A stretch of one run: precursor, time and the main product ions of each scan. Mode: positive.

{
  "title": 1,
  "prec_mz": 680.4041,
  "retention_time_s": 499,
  "mz": [677.4551, 672.8537, 664.4042, 663.4111, 545.2265, 542.3691, 541.3743, 523.2471, 505.2366, 495.3586, 440.3379, 378.1956, 377.1919, 366.1345, 365.1331, 343.2684, 342.2727, 341.2643, 338.1017, 337.1021, 317.2362, 269.2076, 201.1109, 178.0922, 177.0892, 129.0511, 111.0425, 105.0330],
  "int": [4, 4, 8, 21, 5, 8, 12, 4, 14, 4, 4, 6, 58, 24, 100, 7, 7, 49, 16, 63, 4, 5, 6, 25, 93, 7, 6, 21]
}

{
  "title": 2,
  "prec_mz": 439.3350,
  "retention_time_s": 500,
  "mz": [423.3538, 402.3890, 349.6949, 251.0369, 241.2153, 208.1781, 191.1821, 189.1587, 188.1292, 182.1053, 181.1226, 175.1464, 171.0996, 165.1332, 163.0769, 149.0927, 149.0693, 148.1242, 145.1054, 135.1122, 135.0821, 123.1151, 121.0992, 121.0613, 119.0549, 111.1176, 109.1003, 107.0800],
  "int": [54, 48, 44, 50, 44, 44, 54, 46, 46, 48, 52, 74, 44, 52, 50, 100, 46, 44, 44, 46, 46, 46, 80, 44, 46, 42, 44, 44]
}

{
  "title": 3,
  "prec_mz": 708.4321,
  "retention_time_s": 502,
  "mz": [706.2119, 699.3601, 667.3934, 412.3244, 393.2292, 367.2236, 367.1411, 366.1380, 365.1337, 309.2035, 305.2482, 297.1604, 284.2427, 243.9403, 233.1749, 230.1488, 230.0704, 211.1548, 191.1024, 183.1021, 175.1307, 165.0965, 163.1505, 147.1093, 147.0856, 137.0932, 123.0623, 107.0829],
  "int": [5, 5, 5, 5, 5, 5, 7, 27, 100, 5, 4, 5, 4, 5, 6, 5, 6, 5, 5, 5, 6, 4, 5, 4, 5, 5, 5, 5]
}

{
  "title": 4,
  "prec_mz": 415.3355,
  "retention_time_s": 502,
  "mz": [397.3452, 395.3591, 381.2768, 271.1533, 265.1790, 261.2503, 245.2274, 237.1626, 214.1932, 197.1464, 195.1222, 178.0942, 175.1071, 171.1183, 167.0770, 163.1098, 161.1479, 161.0949, 160.1198, 159.1126, 145.0989, 141.1239, 141.0896, 109.8929, 109.1008, 99.0788, 95.0789, 91.0514],
  "int": [100, 84, 51, 49, 49, 47, 49, 56, 56, 56, 47, 84, 56, 53, 58, 53, 49, 49, 49, 78, 84, 58, 47, 62, 82, 58, 47, 53]
}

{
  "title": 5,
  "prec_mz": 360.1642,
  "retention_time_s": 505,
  "mz": [331.2186, 255.1549, 219.0006, 185.0062, 164.9993, 164.0760, 163.0733, 158.9647, 106.0331, 105.0314, 95.0828],
  "int": [2, 2, 3, 2, 2, 15, 100, 2, 2, 41, 2]
}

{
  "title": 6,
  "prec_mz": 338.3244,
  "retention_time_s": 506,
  "mz": [322.3192, 321.3110, 304.3042, 303.3005, 300.0703, 282.2746, 279.2654, 240.2298, 212.2035, 191.1759, 177.1602, 170.1505, 167.1810, 151.1471, 149.1319, 143.1220, 142.1218, 139.1071, 137.1308, 135.1137, 128.1085, 125.1324, 123.1148, 114.0994, 112.1195, 111.1122, 111.0789, 109.1009],
  "int": [32, 93, 30, 100, 20, 37, 21, 41, 34, 48, 22, 20, 21, 21, 29, 34, 27, 26, 22, 42, 19, 33, 22, 19, 45, 35, 20, 24]
}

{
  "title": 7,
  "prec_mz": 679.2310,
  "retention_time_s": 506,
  "mz": [677.4807, 676.4769, 675.4925, 663.4153, 659.4863, 541.3772, 515.2364, 487.3140, 377.1908, 367.1318, 366.1380, 365.1334, 341.2691, 338.1070, 337.1022, 296.1809, 270.2146, 251.1629, 239.2339, 208.1321, 184.8846, 179.0912, 177.0887, 141.1121, 137.0978, 120.0854, 116.0822, 111.0424],
  "int": [8, 9, 6, 8, 5, 6, 4, 4, 16, 4, 33, 100, 11, 16, 64, 4, 4, 4, 4, 4, 4, 4, 39, 4, 4, 4, 4, 4]
}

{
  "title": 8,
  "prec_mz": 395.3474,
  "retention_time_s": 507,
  "mz": [393.2976, 329.3218, 311.2685, 299.2711, 290.2860, 289.2864, 287.2715, 275.2746, 255.2083, 241.1939, 217.1943, 213.1570, 201.1604, 187.1456, 175.1451, 173.1321, 159.1138, 151.1455, 147.1146, 145.0979, 143.0838, 133.0998, 131.0820, 123.1146, 119.0844, 117.0680, 105.0683, 95.0819],
  "int": [18, 16, 15, 15, 18, 25, 34, 16, 20, 29, 14, 27, 27, 28, 14, 28, 57, 15, 28, 100, 14, 61, 15, 16, 23, 27, 49, 23]
}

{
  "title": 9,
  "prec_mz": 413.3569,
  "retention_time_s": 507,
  "mz": [411.3578, 396.3716, 395.3652, 353.3198, 273.2191, 262.2539, 255.2096, 241.1952, 227.1835, 213.1611, 183.1154, 177.0907, 175.1447, 173.1297, 161.1255, 160.1178, 159.1150, 157.1006, 147.1144, 145.0996, 143.0809, 135.1147, 131.0841, 130.0715, 119.0835, 117.0675, 107.0841, 105.0684],
  "int": [51, 64, 100, 16, 15, 14, 13, 13, 18, 13, 13, 14, 15, 22, 14, 21, 38, 15, 15, 14, 14, 15, 20, 12, 16, 35, 18, 17]
}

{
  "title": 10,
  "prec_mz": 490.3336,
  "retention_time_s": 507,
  "mz": [487.3404, 472.3867, 453.3603, 407.3454, 407.3093, 366.0965, 347.0861, 345.1627, 338.1108, 337.0970, 335.2108, 266.1609, 251.1597, 251.1252, 237.1474, 235.1401, 234.1147, 234.0834, 233.1139, 205.1057, 197.1269, 176.1134, 147.1120, 109.1169, 109.1002],
  "int": [16, 11, 9, 11, 13, 14, 11, 15, 13, 8, 15, 13, 13, 11, 13, 18, 20, 14, 100, 11, 14, 13, 13, 15, 11]
}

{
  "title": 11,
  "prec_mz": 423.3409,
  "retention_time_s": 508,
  "mz": [405.3568, 353.2770, 340.2696, 339.2687, 328.2693, 327.2650, 313.2520, 271.2388, 245.1878, 241.1960, 231.1754, 220.1762, 219.1713, 217.1927, 207.1760, 205.1943, 203.1773, 201.1590, 193.1543, 192.1813, 147.1120, 145.0992, 135.1150, 133.1002, 121.0970, 119.0836, 109.1006, 105.0662],
  "int": [16, 16, 24, 56, 45, 100, 26, 13, 22, 18, 19, 22, 53, 41, 13, 24, 21, 13, 20, 18, 17, 18, 25, 25, 30, 20, 27, 16]
}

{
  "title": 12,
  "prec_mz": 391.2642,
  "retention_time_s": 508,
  "mz": [389.1866, 377.3274, 297.2508, 288.1340, 279.1571, 267.1545, 265.1435, 255.2076, 251.0418, 235.2375, 195.1194, 170.1077, 168.0318, 167.0335, 159.1145, 157.1013, 151.0274, 150.0243, 149.0207, 145.0992, 133.1009, 131.0840, 125.1331, 121.0271, 119.0831, 111.1155, 109.0940, 105.0692],
  "int": [6, 8, 7, 5, 9, 5, 5, 10, 8, 5, 6, 6, 5, 24, 12, 9, 5, 8, 100, 18, 9, 9, 9, 10, 7, 9, 5, 5]
}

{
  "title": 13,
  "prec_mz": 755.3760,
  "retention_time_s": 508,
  "mz": [753.4835, 752.5605, 752.5036, 752.0822, 717.5157, 656.5540, 531.3726, 511.4015, 464.3109, 451.2224, 443.3447, 429.2883, 391.2682, 366.1376, 365.1330, 338.1000, 335.1053, 315.3517, 299.1549, 293.1334, 271.1534, 266.1448, 261.1283, 211.1288, 207.1781, 178.1323, 173.1486, 163.1454],
  "int": [7, 9, 10, 12, 9, 7, 7, 6, 8, 7, 6, 7, 7, 17, 100, 7, 6, 8, 8, 6, 6, 7, 7, 7, 7, 7, 6, 7]
}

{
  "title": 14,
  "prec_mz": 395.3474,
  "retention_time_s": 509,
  "mz": [315.3005, 301.2869, 287.2704, 275.2701, 256.2168, 255.2088, 247.2363, 241.1917, 227.1756, 221.2244, 215.1790, 213.1611, 199.1476, 187.1470, 173.1306, 161.1321, 159.1140, 147.1143, 145.0993, 135.1160, 133.0989, 131.0828, 129.0683, 125.1298, 119.0847, 117.0692, 111.1157, 109.0983],
  "int": [17, 20, 17, 36, 20, 22, 20, 34, 18, 24, 16, 20, 17, 25, 51, 21, 76, 31, 100, 20, 72, 22, 17, 21, 21, 19, 17, 17]
}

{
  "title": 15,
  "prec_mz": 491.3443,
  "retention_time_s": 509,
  "mz": [489.3511, 488.3603, 473.3189, 449.3897, 416.3554, 376.9851, 374.0482, 274.8755, 265.0887, 251.1127, 249.0690, 243.1585, 234.1129, 233.1132, 202.0988, 191.1135, 177.0904, 151.9696, 134.0722, 123.1175, 119.0463],
  "int": [100, 6, 5, 6, 9, 6, 7, 7, 8, 7, 7, 7, 7, 59, 10, 7, 7, 7, 7, 7, 8]
}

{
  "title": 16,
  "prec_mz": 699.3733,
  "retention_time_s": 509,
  "mz": [697.4901, 696.4764, 577.3694, 546.2420, 489.3646, 483.3655, 392.4648, 380.2491, 379.1875, 377.1915, 362.1929, 357.2908, 315.2318, 297.2188, 284.9740, 227.1319, 223.1749, 219.1391, 209.1217, 183.1102, 177.1255, 177.0883, 174.0091, 145.0959, 134.9993, 133.1025, 105.0325, 99.0433],
  "int": [58, 40, 53, 42, 42, 38, 38, 36, 36, 36, 38, 40, 49, 36, 36, 45, 45, 36, 38, 36, 38, 100, 40, 36, 36, 36, 42, 38]
}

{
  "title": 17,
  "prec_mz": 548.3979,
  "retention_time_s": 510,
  "mz": [546.4203, 546.3680, 545.3585, 543.3945, 542.8895, 542.3849, 540.9125, 540.6151, 540.4130, 539.9112, 533.4512, 531.4180, 369.2608, 338.1089, 337.1041, 301.2355, 298.7502, 295.2244, 277.2094, 269.7188, 231.1875, 214.1584, 203.1586, 189.1156, 173.1511, 125.0931, 117.0896, 115.1144],
  "int": [17, 17, 17, 23, 32, 66, 37, 21, 54, 100, 30, 21, 16, 21, 43, 19, 17, 35, 63, 17, 29, 30, 17, 16, 74, 35, 29, 35]
}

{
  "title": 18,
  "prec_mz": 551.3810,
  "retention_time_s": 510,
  "mz": [549.4131, 549.3723, 548.9214, 548.4277, 548.3580, 543.3977, 542.8904, 542.3868, 541.4089, 540.9135, 540.4139, 539.9060, 534.4606, 533.4521, 295.2209, 291.2133, 290.2234, 279.1506, 277.2110, 272.1870, 243.1770, 233.1718, 199.1306, 195.1354, 151.1142, 121.1028, 117.0866, 115.1102],
  "int": [24, 57, 40, 32, 22, 37, 52, 100, 30, 56, 48, 54, 24, 47, 92, 19, 26, 19, 54, 32, 40, 20, 21, 29, 19, 19, 28, 41]
}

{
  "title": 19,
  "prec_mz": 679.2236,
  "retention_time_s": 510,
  "mz": [677.4812, 675.9620, 675.8896, 653.9686, 494.3282, 415.2524, 413.3665, 367.1397, 366.1378, 365.1329, 363.2074, 339.1015, 338.1054, 337.1008, 295.1895, 291.2099, 257.1278, 235.0975, 234.1078, 232.1226, 225.1483, 219.1095, 177.0940, 153.1286, 122.1048, 115.0563, 107.0870, 101.0557],
  "int": [7, 3, 4, 4, 3, 3, 3, 5, 26, 100, 5, 3, 10, 61, 3, 3, 3, 3, 6, 3, 3, 3, 3, 3, 3, 4, 3, 3]
}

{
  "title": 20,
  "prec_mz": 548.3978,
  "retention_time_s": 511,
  "mz": [546.4565, 545.3748, 543.3903, 542.8865, 542.3898, 540.9200, 540.4135, 539.9106, 495.3409, 414.8231, 387.2827, 347.2804, 337.0966, 307.2417, 301.2165, 295.2249, 289.2420, 273.7064, 272.2010, 269.7230, 243.1747, 231.1984, 185.1307, 173.1523, 123.0396, 117.0846, 115.1080, 109.1003],
  "int": [22, 23, 27, 46, 54, 37, 60, 100, 20, 21, 23, 19, 19, 19, 22, 30, 25, 21, 28, 36, 40, 26, 31, 61, 28, 48, 30, 20]
}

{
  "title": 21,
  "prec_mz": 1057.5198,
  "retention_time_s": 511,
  "mz": [1054.6190, 1053.6152, 946.4404, 936.5481, 935.5401, 881.4689, 747.3337, 745.3469, 735.4236, 589.4028, 581.3553, 545.2322, 491.2564, 481.2760, 466.2536, 276.7276, 265.0076, 255.1623, 225.1483, 211.1230, 202.1100, 201.1104, 183.1073, 178.0896, 177.0857, 163.1454, 155.0734, 105.0299],
  "int": [85, 97, 59, 85, 69, 64, 59, 100, 80, 85, 56, 85, 62, 80, 59, 62, 67, 64, 62, 62, 62, 59, 62, 64, 59, 54, 59, 90]
}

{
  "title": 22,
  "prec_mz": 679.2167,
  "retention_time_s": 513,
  "mz": [677.4798, 677.4292, 676.5451, 675.4749, 659.4968, 649.4566, 611.4760, 451.3450, 437.2479, 425.3731, 412.8050, 366.1373, 365.1324, 339.1070, 338.1049, 337.2269, 337.1027, 307.2523, 288.9919, 283.1309, 247.7497, 227.1216, 215.1692, 195.1362, 194.0684, 187.0509, 177.0967, 159.1352],
  "int": [6, 7, 3, 8, 4, 3, 3, 5, 4, 4, 3, 43, 100, 6, 17, 3, 69, 3, 3, 3, 4, 3, 3, 4, 4, 3, 3, 3]
}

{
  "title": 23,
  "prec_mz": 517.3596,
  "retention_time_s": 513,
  "mz": [515.3635, 514.3253, 481.3771, 465.3568, 455.3197, 379.1602, 365.1276, 333.1247, 297.2529, 269.3003, 263.1530, 261.1455, 235.1432, 233.1135, 229.1184, 203.1344, 200.1391, 195.1278, 189.1642, 185.1496, 177.1201, 177.0881, 164.1144, 153.0867, 151.0787, 115.0734, 106.0321, 101.0617],
  "int": [43, 17, 17, 23, 17, 17, 23, 19, 16, 18, 17, 47, 17, 50, 16, 17, 18, 18, 19, 17, 16, 100, 17, 17, 20, 27, 19, 17]
}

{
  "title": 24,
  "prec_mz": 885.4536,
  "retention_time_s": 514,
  "mz": [882.5845, 882.5226, 763.4576, 745.3326, 717.4810, 623.3072, 599.3898, 599.2873, 573.4053, 572.3881, 547.3558, 545.3545, 545.2344, 509.3019, 400.2378, 400.1667, 377.1876, 374.1403, 341.2698, 323.2883, 316.1288, 288.1149, 227.0676, 178.0932, 177.0875, 175.1043, 129.0542, 111.0799],
  "int": [59, 45, 34, 47, 40, 31, 30, 58, 44, 100, 36, 36, 74, 41, 31, 31, 30, 33, 41, 34, 31, 34, 30, 31, 56, 34, 30, 36]
}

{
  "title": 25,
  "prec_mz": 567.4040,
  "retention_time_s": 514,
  "mz": [565.8138, 565.4297, 564.4187, 437.3255, 379.2690, 378.2589, 374.8636, 307.1894, 297.1706, 283.0974, 275.1589, 267.1337, 266.1364, 248.1268, 223.0560, 221.1371, 220.1336, 211.1361, 202.1193, 197.1325, 177.1122, 175.1124, 149.1276, 147.1144, 119.0473, 107.0479, 103.0016, 100.0827],
  "int": [10, 12, 18, 10, 22, 25, 9, 9, 10, 11, 15, 16, 100, 35, 10, 10, 16, 9, 16, 10, 9, 23, 9, 15, 11, 9, 10, 9]
}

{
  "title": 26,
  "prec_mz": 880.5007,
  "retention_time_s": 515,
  "mz": [878.5859, 863.4956, 763.4736, 741.4623, 688.4155, 577.2990, 565.4024, 564.3550, 563.3610, 542.3754, 541.3657, 533.3910, 510.3084, 509.3011, 477.2450, 454.3063, 377.1870, 342.2676, 341.2663, 267.1805, 201.1178, 183.1047, 178.0897, 177.0905, 129.0507, 123.0420, 111.0446, 105.0319],
  "int": [24, 17, 24, 15, 17, 21, 17, 15, 17, 15, 38, 15, 14, 15, 14, 14, 42, 17, 30, 17, 33, 19, 16, 100, 20, 24, 18, 28]
}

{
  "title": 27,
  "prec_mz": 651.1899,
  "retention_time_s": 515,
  "mz": [649.4934, 649.4232, 648.4352, 647.4513, 421.3843, 389.2493, 365.1345, 361.2339, 359.2209, 354.1931, 339.1068, 338.1060, 337.1024, 336.1980, 327.3008, 317.1992, 311.2624, 308.1554, 281.1705, 265.2536, 227.1275, 223.1629, 199.1334, 191.0583, 189.1641, 147.1144, 112.0838, 109.0857],
  "int": [4, 5, 4, 5, 4, 4, 6, 5, 4, 6, 7, 46, 100, 5, 4, 4, 4, 4, 4, 4, 4, 4, 5, 4, 4, 7, 5, 5]
}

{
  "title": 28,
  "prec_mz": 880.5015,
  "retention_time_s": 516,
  "mz": [863.5203, 763.4634, 745.3392, 599.2776, 584.4175, 577.2982, 563.3436, 545.2377, 541.3727, 477.2302, 417.1779, 378.1972, 377.1933, 368.2375, 342.2714, 341.2639, 337.0937, 311.1431, 275.1918, 255.1518, 201.1131, 183.0990, 181.1487, 178.0938, 177.0883, 137.0955, 123.0843, 105.0341],
  "int": [16, 19, 18, 15, 11, 45, 17, 15, 29, 10, 11, 16, 39, 11, 43, 59, 12, 13, 11, 22, 24, 15, 13, 29, 100, 10, 14, 31]
}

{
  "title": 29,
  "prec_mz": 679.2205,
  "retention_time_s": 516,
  "mz": [677.4548, 676.4894, 649.5120, 632.3586, 495.2567, 441.3689, 430.7574, 428.8078, 386.2152, 375.2062, 367.1435, 366.1369, 365.1341, 365.0921, 351.2246, 340.1099, 339.1072, 338.1048, 337.1537, 337.1029, 310.3055, 265.1499, 235.0913, 195.0944, 189.1641, 177.1095, 169.1185, 163.1505],
  "int": [3, 3, 2, 2, 3, 3, 3, 2, 2, 3, 5, 21, 100, 2, 2, 2, 5, 10, 2, 60, 2, 2, 3, 2, 3, 2, 2, 3]
}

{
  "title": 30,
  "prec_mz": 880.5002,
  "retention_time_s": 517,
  "mz": [878.6215, 877.5507, 864.4902, 863.5011, 763.4567, 745.3367, 599.4172, 577.2986, 545.2316, 543.3831, 541.3745, 535.3766, 534.3773, 492.3719, 452.3576, 451.3537, 377.1935, 341.2667, 255.1614, 202.1100, 201.1093, 178.0934, 177.0891, 129.0516, 123.0419, 111.0420, 105.0309, 101.0637],
  "int": [14, 14, 16, 23, 13, 15, 13, 32, 20, 14, 32, 19, 14, 13, 34, 24, 55, 95, 18, 13, 17, 24, 100, 15, 30, 28, 61, 14]
}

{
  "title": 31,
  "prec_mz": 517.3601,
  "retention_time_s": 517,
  "mz": [515.4246, 515.3623, 481.4070, 480.4058, 479.4138, 477.8430, 466.8248, 466.4426, 451.3453, 425.3239, 422.3865, 407.2935, 378.2030, 377.1911, 336.2965, 311.1573, 301.1459, 296.3042, 261.1460, 243.1460, 235.1250, 223.1629, 178.0927, 177.0902, 166.1301, 123.0800, 111.0799, 93.0716],
  "int": [14, 46, 15, 17, 23, 16, 30, 17, 14, 13, 14, 15, 28, 23, 15, 16, 14, 17, 33, 20, 15, 27, 13, 100, 15, 16, 19, 13]
}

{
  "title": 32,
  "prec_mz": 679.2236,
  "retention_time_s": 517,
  "mz": [677.5312, 677.4562, 466.3352, 417.2644, 411.1988, 367.1435, 366.1364, 365.2888, 365.1337, 364.8918, 339.1071, 338.1054, 337.1015, 329.2605, 323.1097, 283.2714, 283.2413, 259.1403, 239.1202, 237.1597, 231.1966, 214.1439, 213.1268, 177.0847, 171.1118, 147.1121, 133.0956, 105.0354],
  "int": [4, 11, 3, 4, 4, 11, 46, 4, 100, 4, 9, 22, 48, 3, 5, 3, 4, 4, 4, 3, 3, 4, 4, 7, 7, 3, 4, 4]
}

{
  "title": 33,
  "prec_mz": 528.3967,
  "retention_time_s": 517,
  "mz": [513.4130, 512.3956, 511.3957, 509.3955, 495.3907, 494.3845, 493.3851, 489.3590, 471.3807, 365.1349, 273.1706, 227.1235, 209.1135, 197.1158, 191.1049, 185.1389, 181.1199, 167.1037, 163.1201, 149.1012, 145.0997, 141.1642, 139.0734, 133.0818, 125.1309, 123.0866, 121.0988, 97.0632],
  "int": [11, 19, 31, 9, 12, 31, 100, 8, 9, 10, 8, 22, 29, 25, 13, 8, 8, 29, 10, 8, 11, 9, 10, 8, 9, 9, 8, 7]
}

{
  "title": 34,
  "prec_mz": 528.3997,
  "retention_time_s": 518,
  "mz": [512.4514, 512.3964, 511.3970, 495.3990, 494.3877, 493.3851, 402.2097, 291.2167, 239.2279, 228.1276, 227.1247, 209.1135, 191.1000, 167.1053, 165.0914, 164.1130, 163.1101, 150.0955, 149.0958, 137.0606, 136.0871, 135.1179, 134.1021, 131.0825, 129.0554, 107.0418, 99.0403, 97.0647],
  "int": [11, 31, 97, 12, 24, 100, 8, 8, 9, 18, 42, 49, 12, 17, 8, 14, 17, 8, 8, 8, 8, 10, 8, 8, 14, 8, 8, 8]
}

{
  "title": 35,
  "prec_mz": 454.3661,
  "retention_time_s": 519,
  "mz": [452.3429, 452.2323, 451.3341, 441.3078, 438.3831, 437.3791, 436.3763, 412.2234, 407.3653, 406.3592, 388.3516, 264.2694, 196.1285, 183.1411, 179.1068, 175.0123, 162.1287, 143.0649, 141.1127, 140.1431, 135.1170, 135.0769, 133.0942, 132.0951, 123.1152, 109.1029, 107.0829, 93.0658],
  "int": [14, 4, 15, 5, 9, 35, 100, 4, 4, 9, 4, 7, 7, 4, 11, 16, 4, 5, 8, 4, 4, 8, 7, 4, 4, 4, 4, 3]
}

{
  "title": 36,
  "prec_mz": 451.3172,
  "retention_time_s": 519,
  "mz": [437.3764, 436.3744, 435.3722, 417.3739, 413.3099, 406.3842, 378.3747, 366.1332, 365.1372, 321.8065, 250.2468, 239.1509, 210.1448, 196.1349, 180.1093, 179.1038, 175.0094, 161.0924, 153.1482, 143.1077, 142.0963, 141.1126, 126.0555, 121.1006, 111.0422, 110.0567, 109.1023, 107.0870],
  "int": [17, 100, 7, 7, 6, 7, 9, 9, 9, 8, 6, 7, 7, 7, 7, 17, 8, 13, 8, 7, 7, 8, 7, 6, 16, 8, 12, 8]
}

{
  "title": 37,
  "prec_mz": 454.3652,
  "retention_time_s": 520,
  "mz": [452.3369, 438.3852, 437.3801, 436.3760, 415.3513, 231.0515, 215.1779, 196.1323, 180.1042, 179.1044, 175.0111, 162.0995, 161.0965, 154.1181, 151.1119, 146.0684, 141.1144, 135.1155, 133.1001, 128.0590, 117.0675, 112.0445, 111.0420, 107.0822, 105.0089, 97.0655, 96.0410, 95.0886],
  "int": [8, 13, 30, 100, 6, 5, 5, 12, 5, 74, 8, 5, 19, 8, 7, 9, 8, 8, 14, 5, 6, 6, 28, 9, 6, 6, 5, 6]
}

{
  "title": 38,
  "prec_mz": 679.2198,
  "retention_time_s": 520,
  "mz": [677.4575, 676.1687, 675.4598, 591.4436, 532.6887, 452.3549, 395.3593, 393.2330, 367.1395, 366.1375, 365.1335, 364.9980, 352.1120, 339.1072, 338.1020, 337.2706, 337.2216, 337.1018, 332.1130, 292.1674, 286.6947, 285.2826, 283.2566, 242.1859, 239.1324, 213.1732, 204.1501, 161.0596],
  "int": [19, 2, 3, 2, 3, 2, 2, 3, 6, 21, 100, 3, 3, 3, 11, 3, 2, 60, 2, 2, 3, 3, 3, 3, 2, 3, 2, 3]
}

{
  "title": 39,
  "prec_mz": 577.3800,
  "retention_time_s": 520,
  "mz": [575.3811, 571.9072, 540.4280, 521.4085, 487.3160, 482.3617, 463.3560, 425.3114, 337.1100, 307.1546, 298.7368, 291.2148, 289.2341, 272.1900, 261.1069, 251.1891, 243.1746, 233.1738, 231.1925, 227.2042, 185.1307, 175.1296, 173.1516, 147.1192, 141.1114, 119.0836, 117.0883, 115.1106],
  "int": [53, 25, 26, 25, 27, 35, 36, 27, 26, 27, 38, 38, 29, 42, 47, 25, 48, 39, 25, 26, 25, 26, 100, 27, 40, 25, 35, 64]
}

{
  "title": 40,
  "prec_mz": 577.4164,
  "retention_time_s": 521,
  "mz": [575.4366, 575.3649, 574.4094, 571.9092, 571.4026, 569.9265, 569.4305, 568.9280, 439.3704, 427.3034, 385.8030, 365.1292, 337.1027, 295.2236, 290.1217, 270.2162, 263.1659, 261.1115, 241.2011, 233.1717, 232.1891, 204.1671, 174.1552, 173.1517, 155.1055, 117.0892, 115.1117, 115.0741],
  "int": [28, 21, 20, 43, 41, 31, 59, 100, 18, 17, 17, 24, 53, 19, 21, 17, 26, 17, 21, 21, 21, 20, 16, 41, 16, 29, 16, 18]
}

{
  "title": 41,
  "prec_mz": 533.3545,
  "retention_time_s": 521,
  "mz": [531.3687, 530.3865, 530.2868, 496.3945, 495.3952, 493.3869, 449.1257, 405.2855, 357.9559, 342.2876, 308.1693, 284.2895, 277.1841, 231.0968],
  "int": [100, 37, 41, 63, 33, 35, 37, 35, 41, 39, 44, 35, 50, 39]
}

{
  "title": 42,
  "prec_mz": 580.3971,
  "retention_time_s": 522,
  "mz": [578.4487, 577.9487, 577.4432, 577.4136, 571.9153, 571.4095, 569.9418, 569.4320, 568.9333, 506.3619, 446.7735, 416.3225, 411.3599, 327.7613, 325.2394, 320.2462, 301.7153, 301.2182, 299.7363, 272.6974, 270.2220, 269.7201, 214.1542, 173.1504, 153.0916, 147.1168, 146.1778],
  "int": [46, 100, 79, 34, 21, 29, 12, 50, 34, 11, 14, 11, 11, 12, 14, 11, 12, 19, 12, 11, 12, 20, 13, 24, 12, 12, 13]
}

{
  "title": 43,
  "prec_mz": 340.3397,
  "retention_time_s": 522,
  "mz": [338.1060, 280.2744, 268.0651, 257.1597, 210.1505, 189.0958, 177.1651, 164.0739, 163.0726, 125.1287, 120.0854, 107.0499, 105.0310],
  "int": [100, 10, 10, 13, 11, 10, 11, 11, 93, 11, 10, 11, 39]
}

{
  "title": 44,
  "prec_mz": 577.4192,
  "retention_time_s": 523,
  "mz": [575.4134, 574.4036, 571.9106, 571.4064, 570.4380, 569.9346, 569.4352, 568.9324, 495.2126, 395.3569, 371.2347, 365.1350, 337.1055, 330.7521, 299.2393, 298.7397, 289.2329, 279.1605, 277.0981, 261.1026, 231.1923, 193.1139, 175.1313, 174.1549, 173.1512, 117.0892, 115.1095, 111.0422],
  "int": [19, 11, 9, 28, 17, 20, 87, 100, 9, 8, 13, 11, 37, 10, 14, 14, 8, 11, 9, 10, 23, 9, 17, 11, 23, 15, 23, 10]
}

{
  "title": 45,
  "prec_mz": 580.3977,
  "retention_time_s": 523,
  "mz": [578.8915, 578.4487, 578.4055, 577.9474, 577.4430, 572.4092, 571.9092, 571.4105, 570.4347, 569.9321, 569.4329, 568.9307, 427.2982, 371.2355, 347.2764, 309.2278, 298.7400, 279.2236, 272.1939, 249.2037, 243.1749, 231.1921, 173.1496, 159.1327, 146.1034, 119.0441, 117.0893, 115.1108],
  "int": [9, 40, 16, 100, 45, 11, 14, 50, 22, 24, 39, 44, 9, 16, 10, 17, 12, 8, 11, 11, 16, 20, 23, 9, 8, 8, 13, 13]
}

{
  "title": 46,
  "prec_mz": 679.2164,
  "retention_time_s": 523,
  "mz": [677.5103, 677.4423, 663.4927, 627.5035, 577.4836, 547.3201, 492.3894, 415.2685, 367.1372, 366.1369, 365.1332, 339.1023, 338.1043, 337.1467, 337.1013, 284.2603, 283.2581, 223.1450, 125.0575, 123.0821],
  "int": [4, 3, 2, 3, 2, 2, 3, 3, 3, 20, 100, 5, 11, 2, 48, 4, 3, 2, 3, 2]
}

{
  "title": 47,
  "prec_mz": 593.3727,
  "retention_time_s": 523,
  "mz": [591.4559, 591.3806, 586.3466, 584.4177, 577.4039, 575.4211, 557.2864, 425.3443, 409.3456, 378.3322, 365.1368, 323.2268, 309.2768, 305.2079, 303.1987, 293.2048, 293.1742, 223.1302, 177.0831, 160.0872, 151.0689, 149.0596, 141.1092, 139.0696, 135.0777, 134.1044, 133.0818, 101.0957],
  "int": [100, 28, 19, 19, 18, 18, 21, 18, 24, 19, 39, 32, 18, 18, 18, 25, 24, 22, 18, 21, 34, 18, 20, 19, 29, 21, 21, 18]
}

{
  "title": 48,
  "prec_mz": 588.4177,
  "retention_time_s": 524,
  "mz": [586.3611, 572.4285, 571.4173, 523.4372, 517.3009, 503.3465, 460.2916, 459.2923, 427.3652, 411.3529, 397.2607, 337.0954, 332.2580, 329.1481, 314.2399, 313.2343, 295.2222, 280.1812, 277.2157, 235.1280, 201.1090, 190.1380, 185.1334, 173.1139, 165.1041, 129.0534, 105.0313, 99.0511],
  "int": [13, 8, 16, 8, 9, 12, 12, 8, 8, 12, 8, 9, 9, 8, 17, 100, 17, 11, 10, 9, 17, 8, 8, 8, 14, 14, 10, 8]
}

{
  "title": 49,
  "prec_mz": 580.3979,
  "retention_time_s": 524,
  "mz": [578.4464, 578.4092, 577.9437, 577.4417, 571.9133, 571.4127, 569.9388, 569.4304, 568.9337, 427.3065, 415.8441, 386.2974, 293.2039, 289.2388, 272.1914, 270.7018, 269.7202, 267.1567, 241.1927, 233.1727, 231.1929, 231.1331, 199.0885, 175.1328, 173.1522, 153.0867, 117.0901, 115.1122],
  "int": [32, 25, 100, 42, 25, 24, 19, 28, 41, 12, 8, 8, 9, 16, 12, 8, 8, 11, 8, 10, 19, 8, 8, 10, 22, 11, 11, 16]
}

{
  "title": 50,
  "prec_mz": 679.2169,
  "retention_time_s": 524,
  "mz": [677.5215, 677.4650, 676.5031, 395.3699, 367.1366, 366.1378, 365.1332, 339.1096, 338.1065, 337.1030, 269.1730, 175.1070, 149.0912, 107.9632],
  "int": [3, 3, 2, 4, 9, 20, 100, 4, 9, 40, 2, 2, 3, 2]
}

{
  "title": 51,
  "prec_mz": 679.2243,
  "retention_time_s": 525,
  "mz": [677.4653, 676.9290, 663.4612, 495.2657, 489.3413, 453.3576, 393.2372, 386.3169, 381.2109, 367.1406, 366.1404, 365.1331, 363.2513, 339.1001, 338.1076, 337.1024, 329.3074, 328.9250, 310.1970, 303.2298, 295.8526, 227.1224, 199.0970, 185.1388, 175.1438, 175.0701, 173.1489, 135.1170],
  "int": [7, 3, 3, 2, 2, 2, 3, 2, 2, 5, 26, 100, 4, 4, 11, 47, 2, 2, 2, 5, 2, 3, 3, 3, 3, 3, 4, 2]
}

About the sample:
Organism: Homo sapiens
MS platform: maXis
Material: skin swab
Project: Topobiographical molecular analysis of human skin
